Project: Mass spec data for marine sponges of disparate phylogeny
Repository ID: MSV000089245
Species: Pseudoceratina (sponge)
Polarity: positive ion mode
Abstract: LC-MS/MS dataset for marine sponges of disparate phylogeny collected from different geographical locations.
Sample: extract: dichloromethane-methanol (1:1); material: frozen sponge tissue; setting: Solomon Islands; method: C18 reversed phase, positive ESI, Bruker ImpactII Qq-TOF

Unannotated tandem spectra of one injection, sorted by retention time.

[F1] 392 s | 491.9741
96.056 4
98.071 10
110.071 100
111.074 6
124.087 32
127.098 15
141.113 11
153.077 9
167.093 5
278.883 4
294.880 6
489.983 23
491.972 46

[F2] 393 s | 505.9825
96.055 25
97.064 10
110.071 56
122.071 40
123.079 13
124.087 100
125.087 6
136.087 10
138.066 7
141.113 24
165.077 8
166.086 8
167.093 53
170.944 8
194.104 12
240.973 5
242.972 7
278.884 16
280.882 7
292.881 45
293.883 6
294.879 92
295.884 6
296.877 45
331.163 11
358.173 10
503.988 35
505.986 65

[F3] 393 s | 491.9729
96.056 5
98.071 10
110.071 100
111.074 6
124.087 31
127.098 16
141.114 8
153.077 9
167.093 5
294.879 5
489.984 24
491.972 43

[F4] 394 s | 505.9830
96.056 20
97.063 8
110.071 42
122.071 33
123.078 10
124.087 91
136.087 7
141.114 22
151.061 10
165.077 6
167.093 64
194.105 12
240.974 6
276.885 7
278.884 15
280.882 7
292.881 43
294.879 100
295.882 8
296.877 42
331.163 8
350.035 6
358.176 9
385.185 7
471.962 6
473.962 10
503.988 45
505.985 88

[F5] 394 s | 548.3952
86.060 6
110.071 6
137.082 5
240.974 15
242.972 12
276.886 13
278.884 25
280.882 11
291.856 6
291.897 6
292.881 45
293.892 10
294.879 100
295.886 11
296.877 45
321.888 8
332.859 8
350.970 19
352.969 36
354.968 13
374.935 8
376.932 15
377.948 11
378.947 18
379.947 10
422.938 10
546.398 7
548.396 26

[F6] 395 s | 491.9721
96.056 5
98.071 11
110.071 100
111.074 6
124.087 27
127.098 14
141.113 6
153.077 8
167.092 5
489.982 22
491.972 40

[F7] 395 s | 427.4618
98.071 12
110.071 100
111.074 6
127.098 10
251.965 6
253.964 5
276.886 17
278.884 36
280.882 18
404.945 7
406.943 13
408.941 6
425.463 6
427.462 41

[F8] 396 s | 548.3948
110.072 7
240.973 13
242.971 11
276.886 11
278.884 22
280.882 8
291.896 7
292.881 51
293.892 9
294.879 100
295.886 8
296.877 51
297.880 4
321.890 6
332.858 9
350.969 18
352.968 35
354.966 15
374.934 8
376.933 15
377.949 11
378.946 19
379.945 8
420.939 5
422.938 8
424.937 5
546.397 7
548.395 27

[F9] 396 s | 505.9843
96.056 24
97.064 7
110.071 36
122.071 19
123.078 7
124.087 100
125.088 8
141.114 39
151.061 11
167.093 71
168.094 4
194.104 12
242.971 5
276.885 5
278.884 7
292.881 33
294.879 57
295.883 4
296.876 25
331.163 6
349.034 4
358.174 5
471.962 6
472.965 5
473.960 13
475.957 6
503.988 50
505.986 97

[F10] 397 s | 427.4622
98.071 13
110.071 100
111.074 6
127.097 10
251.965 6
253.963 6
276.885 18
278.883 36
280.881 17
404.943 6
406.942 12
408.940 6
425.462 6
427.460 41

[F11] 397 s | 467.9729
96.055 7
97.063 10
98.071 14
110.071 100
111.074 6
124.087 68
125.089 5
127.097 19
141.113 24
151.097 4
278.883 6
457.967 7
458.966 16
459.966 8
460.964 14
462.962 6
465.974 11
467.972 79

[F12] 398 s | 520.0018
110.071 6
122.071 100
123.074 6
485.976 11
487.974 26
488.978 4
489.972 11
519.998 4

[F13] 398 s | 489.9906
96.056 20
97.063 12
110.071 48
124.087 100
125.090 7
127.098 4
141.113 23
167.093 22
278.884 4
487.992 41
489.989 90

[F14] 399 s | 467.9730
96.056 7
97.063 9
98.071 14
110.071 100
111.074 6
124.087 71
125.089 5
127.098 19
141.113 24
151.098 4
167.092 4
278.884 6
457.967 7
458.966 15
459.966 9
460.964 14
462.962 7
465.974 11
467.971 77

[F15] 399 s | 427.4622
98.071 14
110.071 100
111.074 5
127.097 10
251.965 6
253.963 6
276.886 17
278.883 34
280.881 17
404.944 7
406.942 13
408.940 6
425.463 5
427.461 39

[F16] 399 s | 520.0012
110.071 7
122.071 100
123.074 7
124.050 22
485.977 12
487.974 27
488.978 5
489.968 12

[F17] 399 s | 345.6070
83.085 4
98.060 13
210.185 100
211.189 14

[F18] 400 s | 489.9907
96.056 19
97.063 10
110.071 35
124.087 100
125.089 7
141.113 21
167.092 19
487.993 41
489.990 87

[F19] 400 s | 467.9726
96.056 7
97.063 9
98.071 15
110.071 100
111.074 6
124.087 72
125.090 6
127.098 19
141.113 25
151.098 4
167.093 4
278.883 6
457.967 7
458.966 17
459.468 4
459.966 7
460.964 15
462.962 6
465.974 11
467.972 77

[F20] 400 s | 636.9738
86.096 17
224.991 2
226.989 2
270.049 2
272.047 2
379.002 4
381.000 7
382.997 2
408.995 1
634.975 32
636.973 100

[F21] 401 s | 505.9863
96.056 20
97.063 8
110.071 32
122.071 7
124.087 100
125.089 7
141.113 28
167.093 41
194.104 5
292.881 7
294.879 16
296.877 6
503.987 38
505.985 81

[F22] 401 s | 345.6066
98.060 16
210.185 100
211.189 14

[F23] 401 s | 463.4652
97.063 6
98.071 19
109.063 6
110.071 100
111.074 7
124.087 5
127.098 21
451.959 7
452.958 5
458.966 5
460.467 8
460.964 77
461.466 18
461.964 48

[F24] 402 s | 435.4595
98.071 13
110.071 100
111.074 5
127.098 10
291.855 6
292.881 30
294.878 61
295.883 5
296.877 28
306.878 6
332.858 5
417.949 6
418.948 7
419.948 6
435.458 20

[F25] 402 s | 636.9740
86.096 19
198.976 2
224.991 2
226.989 2
270.049 3
272.046 2
282.012 1
379.002 3
381.000 7
382.998 2
408.994 1
634.975 32
636.973 100

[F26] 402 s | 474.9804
96.055 9
97.063 9
110.071 55
122.071 5
124.087 100
125.089 6
141.113 36
151.098 9
167.093 6
278.884 7
472.982 24
474.980 91

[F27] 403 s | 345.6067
83.085 5
98.060 14
210.185 100
211.188 17

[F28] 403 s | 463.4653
97.063 6
98.071 19
109.063 6
110.071 100
111.074 7
127.098 21
451.959 7
452.958 5
458.967 4
460.466 8
460.964 77
461.465 19
461.963 47

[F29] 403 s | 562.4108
84.044 6
86.097 9
110.071 13
240.973 11
242.971 16
278.883 12
292.881 50
293.891 9
294.879 100
295.885 7
296.878 42
321.889 8
330.860 6
332.860 9
374.934 7
376.932 13
378.930 6
379.001 20
380.999 31
382.997 15
391.962 14
392.465 6
392.962 25
393.462 6
393.963 14
422.939 10
560.411 11
562.409 31

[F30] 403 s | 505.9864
96.056 22
97.063 7
110.071 18
124.087 100
125.090 8
141.113 29
167.093 39
194.103 5
292.881 6
294.879 14
296.877 6
503.987 37
505.985 82
